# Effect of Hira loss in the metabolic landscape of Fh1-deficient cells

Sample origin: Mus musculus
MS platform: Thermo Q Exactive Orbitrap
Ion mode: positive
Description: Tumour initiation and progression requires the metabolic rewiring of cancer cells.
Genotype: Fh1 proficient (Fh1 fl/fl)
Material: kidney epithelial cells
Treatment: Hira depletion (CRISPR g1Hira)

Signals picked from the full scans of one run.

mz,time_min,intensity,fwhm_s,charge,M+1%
251.069,10.14,3.0e6,12,1,11
423.182,10.16,3.6e7,14,1,16
76.039,10.16,2.0e7,10,1,2
367.164,10.16,9.3e6,20,1,16
445.164,10.16,5.1e6,13,1,14
213.094,10.16,3.3e6,58,-,-
381.145,10.16,3.1e6,25,1,12
234.077,10.17,1.1e7,32,1,7
106.050,10.19,5.1e7,12,1,3
212.095,10.21,9.2e8,54,1,7
194.084,10.21,1.4e7,59,1,7
157.080,10.21,8.8e6,16,1,9
143.081,10.21,5.0e6,15,1,8
144.982,10.21,4.7e6,23,-,-
270.148,10.21,3.3e6,21,1,13
118.061,10.21,3.2e6,8,-,-
125.071,10.21,3.0e6,36,1,15
112.087,10.29,1.4e7,12,1,6
83.060,10.29,7.9e6,32,-,-
95.060,10.29,6.8e6,33,1,9
361.182,10.29,4.2e6,10,1,15
349.117,10.29,3.3e6,43,-,-
88.076,10.29,2.8e6,21,-,-
348.069,10.35,2.9e6,15,1,14
519.178,10.37,2.2e7,30,1,20
84.044,10.37,5.9e6,7,-,-
227.113,10.37,3.1e6,9,-,-
216.063,10.41,8.2e6,12,1,6
106.050,10.41,5.8e6,6,-,-
179.048,10.41,3.0e6,21,-,-
308.090,10.42,2.2e8,23,1,10
112.087,10.42,6.9e6,8,-,-
664.115,10.44,8.6e6,22,-,-
148.053,10.44,3.3e6,10,-,-
84.044,10.46,1.3e7,9,1,5
148.060,10.48,5.8e8,11,1,6
130.050,10.48,1.2e8,13,1,5
102.055,10.48,1.3e7,11,1,5
171.076,10.48,8.7e6,15,1,8
84.044,10.50,1.4e7,9,1,4
359.147,10.50,9.5e6,16,1,15
330.072,10.54,3.9e6,33,1,17
112.087,10.56,8.0e6,8,-,-
332.561,10.58,4.9e6,23,-,-
176.103,10.62,2.7e7,10,1,6
159.076,10.62,1.2e7,10,1,6
101.071,10.64,1.2e7,21,-,-
104.070,10.64,1.0e7,10,-,-
233.076,10.64,4.5e6,8,-,-
123.055,10.64,2.8e6,30,1,10
249.108,10.65,8.2e6,9,1,9
112.087,10.71,7.9e6,36,-,-
306.129,10.71,2.9e6,10,1,13
101.071,10.73,1.2e7,16,-,-
95.060,10.73,4.3e6,15,-,-
258.110,10.75,2.8e7,5,-,-
132.077,10.75,1.2e7,5,-,-
358.163,10.75,3.8e6,5,1,16
162.076,10.77,3.1e6,14,-,-
134.045,10.79,2.5e7,10,1,5
491.157,10.79,2.9e6,17,1,13
104.107,10.81,4.6e7,35,1,6
88.039,10.81,2.9e6,10,-,-
395.161,10.85,4.9e7,42,1,13
184.059,10.90,3.1e6,17,-,-
367.139,10.92,1.3e8,28,1,11
184.064,10.92,1.7e7,17,-,-
184.062,10.92,9.1e6,12,-,-
184.056,10.92,2.7e6,16,-,-
98.984,10.94,2.9e6,6,-,-
184.073,10.96,2.7e9,28,1,5
262.050,10.96,4.2e7,52,-,-
185.071,10.96,9.0e6,27,-,-
125.000,10.96,6.4e6,24,-,-
245.113,10.98,7.8e6,14,-,-
428.179,10.98,5.7e6,14,1,21
550.205,10.98,4.9e6,14,1,16
369.144,10.98,3.1e6,23,-,-
578.227,11.00,1.1e7,16,1,20
184.065,11.06,1.8e7,24,-,-
206.055,11.06,6.6e6,38,-,-
427.105,11.10,8.0e6,29,-,-
399.144,11.25,1.7e7,17,1,19
131.118,11.25,7.3e6,7,-,-
231.097,11.25,5.1e6,10,-,-
114.091,11.25,3.2e6,14,-,-
265.111,11.39,4.4e7,20,1,12
122.071,11.39,5.3e6,17,-,-
101.071,11.45,1.1e7,27,-,-
608.088,11.52,6.1e6,10,1,21
395.109,11.52,4.0e6,10,1,12
212.043,11.54,6.4e7,9,1,4
423.130,11.54,5.5e6,9,1,10
132.077,11.54,3.9e6,10,-,-
204.087,11.54,2.8e6,10,-,-
83.060,11.58,5.4e6,16,-,-
104.070,11.62,6.8e6,12,1,7
112.087,11.64,7.1e6,8,1,6
519.178,11.64,4.0e6,24,-,-
171.113,11.66,1.7e7,348,1,10
234.077,11.66,1.0e7,13,1,9
156.077,11.68,3.5e6,9,1,7
399.144,11.70,8.2e6,8,1,18
315.158,11.70,3.0e6,13,1,15
112.087,11.72,6.8e6,7,-,-
423.182,11.72,4.2e6,34,-,-
639.123,11.75,4.8e6,5,1,21
143.081,11.75,2.8e6,82,-,-
428.036,11.77,1.0e7,17,1,9
124.087,11.87,3.7e6,7,-,-
144.982,11.91,3.7e6,83,-,-
124.087,11.97,4.3e6,22,-,-
104.071,12.12,4.7e6,14,-,-
112.087,12.12,3.5e6,13,-,-
104.071,12.22,4.2e6,5,-,-
130.050,12.26,3.0e6,25,-,-
104.070,12.27,4.8e6,7,-,-
242.642,12.31,4.5e6,10,2,25
584.088,12.37,6.2e6,9,1,18
112.087,12.37,5.1e6,17,-,-
83.060,12.37,4.8e6,15,-,-
405.009,12.37,3.6e6,9,1,12
422.035,12.37,3.4e6,9,1,13
95.060,12.37,3.0e6,45,-,-
104.070,12.39,6.1e6,8,-,-
104.071,12.49,4.3e6,8,-,-
212.087,12.62,3.0e6,43,-,-
212.084,12.64,3.6e6,97,-,-
508.002,12.66,2.5e7,17,1,12
194.084,12.66,8.5e6,258,-,-
104.070,12.68,5.0e6,12,-,-
112.087,12.68,4.2e6,8,-,-
212.105,12.68,3.2e6,111,-,-
203.150,12.76,7.2e6,14,1,9
101.071,12.80,7.2e6,8,-,-
124.087,12.84,3.7e6,42,1,8
101.071,12.85,1.1e7,29,-,-
104.070,12.85,5.8e6,16,-,-
112.087,12.85,5.3e6,8,-,-
79.021,12.85,2.8e6,9,-,-
112.087,13.01,4.8e6,9,-,-
104.070,13.07,6.1e6,15,-,-
83.060,13.07,4.8e6,27,-,-
124.087,13.07,3.2e6,14,-,-
307.083,13.09,3.4e6,9,2,26
137.071,13.11,4.5e7,12,1,7
613.158,13.11,4.1e6,8,1,26
95.060,13.11,3.3e6,27,-,-
263.087,13.22,3.8e6,8,1,11
124.087,13.24,3.3e6,5,-,-
112.087,13.26,5.3e6,28,-,-
357.249,13.28,3.6e6,13,1,22
189.160,13.36,6.5e6,12,1,10
101.071,13.38,7.9e6,12,-,-
112.087,13.63,6.0e6,14,-,-
95.060,13.63,3.7e6,18,-,-
144.982,13.63,3.1e6,115,-,-
104.070,13.65,5.8e6,35,-,-
617.947,13.65,2.8e6,40,-,-
101.071,13.81,1.1e7,33,-,-
112.087,13.81,7.4e6,12,-,-
83.060,13.81,5.2e6,34,-,-
79.021,13.81,3.5e6,23,-,-
88.076,13.81,2.7e6,18,-,-
124.087,13.88,3.3e6,5,-,-
101.071,14.00,7.9e6,44,-,-
124.087,14.00,2.9e6,6,-,-
246.181,14.12,8.5e6,15,1,11
124.087,14.18,3.0e6,11,-,-
112.087,14.29,4.8e6,8,-,-
124.087,14.47,3.0e6,14,-,-
79.021,14.49,2.8e6,16,-,-
112.087,14.53,4.9e6,9,-,-
124.087,14.62,2.8e6,8,-,-
147.113,14.68,4.2e7,13,1,7
358.200,14.68,1.9e7,11,1,14
130.086,14.68,1.5e7,13,1,7
423.182,14.68,6.4e6,40,1,14
101.071,14.72,7.2e6,7,-,-
112.087,14.72,6.2e6,16,1,7
104.070,14.72,5.8e6,7,1,6
95.060,14.72,3.9e6,60,-,-
83.060,14.72,3.7e6,7,-,-
79.021,14.72,2.9e6,15,-,-
124.087,14.74,2.8e6,11,-,-
101.071,14.88,6.8e6,12,-,-
104.070,14.88,5.8e6,7,-,-
83.060,14.88,3.2e6,9,-,-
83.060,14.97,3.1e6,5,-,-
175.119,15.01,1.9e8,14,1,6
386.206,15.01,1.6e7,13,1,12
104.071,15.01,5.4e6,3,-,-
83.060,15.05,3.5e6,6,-,-
83.060,15.30,3.0e6,18,-,-
104.071,15.32,6.3e6,29,-,-
144.982,15.50,3.3e6,126,-,-
199.169,15.50,3.2e6,311,-,-
124.087,15.50,3.0e6,37,-,-
95.060,15.73,3.5e6,5,-,-
112.087,15.79,7.7e6,103,-,-
